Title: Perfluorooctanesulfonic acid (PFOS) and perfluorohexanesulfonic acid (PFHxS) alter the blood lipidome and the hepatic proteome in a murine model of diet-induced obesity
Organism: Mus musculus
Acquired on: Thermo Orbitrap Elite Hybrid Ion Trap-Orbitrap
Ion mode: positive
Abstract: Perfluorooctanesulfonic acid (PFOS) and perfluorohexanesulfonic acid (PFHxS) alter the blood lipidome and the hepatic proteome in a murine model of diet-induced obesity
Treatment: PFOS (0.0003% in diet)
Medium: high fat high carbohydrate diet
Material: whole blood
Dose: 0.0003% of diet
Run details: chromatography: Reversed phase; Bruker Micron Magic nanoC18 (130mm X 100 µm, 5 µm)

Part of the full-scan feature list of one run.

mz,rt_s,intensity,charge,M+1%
355.529,2344,1.1e3,-,-
565.124,2344,1.0e3,-,-
354.762,2345,1.5e3,-,-
354.790,2347,1.4e3,-,-
577.133,2349,2.2e4,1,30
463.130,2349,1.9e4,-,-
421.233,2349,6.8e3,-,-
399.251,2349,6.2e3,-,-
595.135,2349,4.5e3,-,-
599.115,2349,4.5e3,-,-
355.477,2349,2.5e3,-,-
354.663,2349,2.4e3,-,-
355.334,2349,2.2e3,1,36
669.417,2349,1.8e3,-,-
354.777,2349,1.7e3,-,-
355.426,2349,1.7e3,-,-
355.388,2349,1.6e3,-,-
355.501,2349,1.6e3,-,-
354.737,2349,1.4e3,-,-
355.436,2349,1.2e3,-,-
698.059,2349,1.1e3,-,-
786.504,2349,1.1e3,-,-
365.135,2353,1.8e3,-,-
581.365,2358,8.2e3,1,25
625.390,2358,5.7e3,1,24
445.313,2358,4.0e3,-,-
354.193,2358,3.1e3,-,-
413.058,2358,2.2e3,-,-
355.573,2358,1.4e3,-,-
489.339,2358,1.4e3,-,-
489.113,2360,1.4e3,-,-
401.288,2361,7.2e3,-,-
354.619,2361,1.4e3,-,-
354.643,2361,1.4e3,-,-
537.339,2363,1.5e4,-,-
355.455,2363,1.7e3,-,-
383.128,2363,1.6e3,-,-
355.430,2363,1.4e3,-,-
354.683,2363,1.3e3,-,-
375.095,2365,2.1e4,-,-
741.194,2365,1.9e4,1,58
707.167,2365,1.5e4,-,-
419.240,2365,1.5e4,-,-
544.338,2365,1.4e4,1,20
761.200,2365,1.2e4,-,-
628.193,2365,1.2e4,-,-
489.106,2365,1.2e4,1,24
637.126,2365,1.2e4,-,-
455.120,2365,1.1e4,1,26
1040.268,2365,1.1e4,-,-
374.079,2365,9.7e3,-,-
375.214,2365,8.4e3,-,-
353.345,2365,8.4e3,-,-
593.156,2365,7.8e3,-,-
529.137,2365,7.6e3,-,-
375.077,2365,7.5e3,-,-
506.087,2365,7.5e3,-,-
702.212,2365,7.1e3,1,56
789.618,2365,6.9e3,-,-
782.187,2365,6.6e3,-,-
856.205,2365,6.6e3,-,-
575.104,2365,6.4e3,1,21
522.118,2365,6.4e3,-,-
767.154,2365,6.0e3,-,-
420.992,2365,5.7e3,-,-
357.260,2365,5.7e3,-,-
651.143,2365,5.6e3,-,-
787.603,2365,5.5e3,-,-
709.166,2365,5.5e3,1,41
536.164,2365,5.3e3,-,-
433.065,2365,5.1e3,-,-
653.123,2365,5.1e3,-,-
754.615,2365,5.0e3,-,-
623.502,2365,4.7e3,-,-
725.162,2365,4.6e3,-,-
607.114,2365,4.3e3,1,31
354.193,2365,4.2e3,-,-
581.101,2365,4.1e3,-,-
925.270,2365,4.1e3,1,73
819.209,2365,3.9e3,-,-
565.087,2365,3.8e3,-,-
354.543,2365,3.7e3,-,-
893.227,2365,3.6e3,1,55
470.087,2365,3.4e3,-,-
544.106,2365,3.4e3,-,-
427.306,2365,3.3e3,-,-
397.117,2365,3.3e3,-,-
400.343,2365,3.2e3,-,-
354.798,2365,3.2e3,1,21
762.592,2365,3.1e3,-,-
354.700,2365,2.9e3,-,-
396.069,2365,2.9e3,-,-
355.360,2365,2.9e3,-,-
858.204,2365,2.8e3,-,-
526.328,2365,2.8e3,-,-
355.346,2365,2.8e3,-,-
429.318,2365,2.8e3,-,-
812.521,2365,2.7e3,-,-
355.566,2365,2.7e3,-,-
483.152,2365,2.6e3,-,-
355.397,2365,2.6e3,-,-
415.357,2365,2.6e3,-,-
968.249,2365,2.5e3,-,-
547.076,2365,2.5e3,-,-
354.808,2365,2.5e3,-,-
354.567,2365,2.4e3,-,-
533.115,2365,2.4e3,-,-
811.602,2365,2.4e3,-,-
543.098,2365,2.3e3,-,-
354.748,2365,2.3e3,-,-
354.741,2365,2.2e3,-,-
354.585,2365,2.2e3,-,-
355.340,2365,2.2e3,-,-
355.598,2365,2.2e3,-,-
426.358,2365,2.2e3,-,-
517.370,2365,2.2e3,-,-
355.384,2365,2.1e3,-,-
369.123,2365,2.1e3,-,-
354.716,2365,2.0e3,-,-
355.443,2365,2.0e3,-,-
399.309,2365,1.9e3,-,-
566.321,2365,1.9e3,-,-
354.611,2365,1.9e3,-,-
355.559,2365,1.9e3,-,-
627.534,2365,1.9e3,-,-
354.763,2365,1.8e3,-,-
473.345,2365,1.8e3,-,-
354.572,2365,1.8e3,-,-
469.136,2365,1.8e3,-,-
355.542,2365,1.8e3,-,-
383.063,2365,1.8e3,-,-
523.133,2365,1.7e3,-,-
367.070,2365,1.7e3,-,-
385.293,2365,1.7e3,-,-
443.334,2365,1.7e3,-,-
354.627,2365,1.7e3,-,-
791.540,2365,1.7e3,-,-
406.350,2365,1.6e3,-,-
355.518,2365,1.6e3,-,-
623.092,2365,1.6e3,-,-
354.579,2365,1.6e3,-,-
612.180,2365,1.5e3,-,-
531.135,2365,1.5e3,-,-
354.728,2365,1.5e3,-,-
543.156,2365,1.5e3,-,-
379.264,2365,1.5e3,-,-
384.986,2365,1.4e3,-,-
355.448,2365,1.4e3,-,-
355.532,2365,1.4e3,-,-
355.630,2365,1.4e3,-,-
615.370,2365,1.4e3,-,-
355.512,2369,1.5e3,-,-
383.204,2375,9.8e3,1,18
354.654,2375,1.6e3,-,-
359.217,2378,1.9e3,-,-
355.459,2381,1.6e3,-,-
354.722,2381,1.5e3,-,-
355.663,2381,1.3e3,-,-
355.582,2381,1.1e3,-,-
375.251,2381,1.0e3,-,-
373.103,2382,1.0e4,-,-
425.288,2382,2.4e3,-,-
355.406,2382,1.2e3,-,-
355.485,2382,1.1e3,-,-
354.717,2384,1.4e3,-,-
354.727,2384,1.3e3,-,-
476.313,2384,1.0e3,-,-
354.769,2385,1.1e3,-,-
579.291,2388,1.6e3,-,-
501.107,2388,1.4e3,-,-
355.411,2388,1.2e3,-,-
354.591,2388,1.2e3,-,-
473.057,2388,1.1e3,-,-
354.674,2388,1.1e3,-,-
763.431,2390,1.2e3,-,-
719.404,2391,1.7e3,-,-
355.350,2391,1.3e3,-,-
354.812,2391,1.2e3,-,-
879.528,2391,1.1e3,-,-
675.378,2393,2.2e3,1,40
355.533,2393,1.6e3,-,-
857.546,2393,1.5e3,-,-
354.687,2393,1.5e3,-,-
587.325,2393,1.4e3,-,-
813.520,2395,2.6e3,1,42
631.352,2395,2.0e3,-,-
830.545,2395,1.9e3,-,-
786.520,2395,1.7e3,-,-
355.493,2395,1.6e3,-,-
354.604,2395,1.6e3,-,-
835.500,2395,1.5e3,-,-
874.572,2395,9.9e2,-,-
769.493,2397,3.0e3,1,51
791.475,2397,2.5e3,-,-
354.733,2397,1.4e3,-,-
747.448,2399,3.0e3,1,39
355.332,2399,1.9e3,-,-
725.467,2401,3.6e3,1,35
703.423,2401,3.5e3,-,-
354.643,2401,1.5e3,-,-
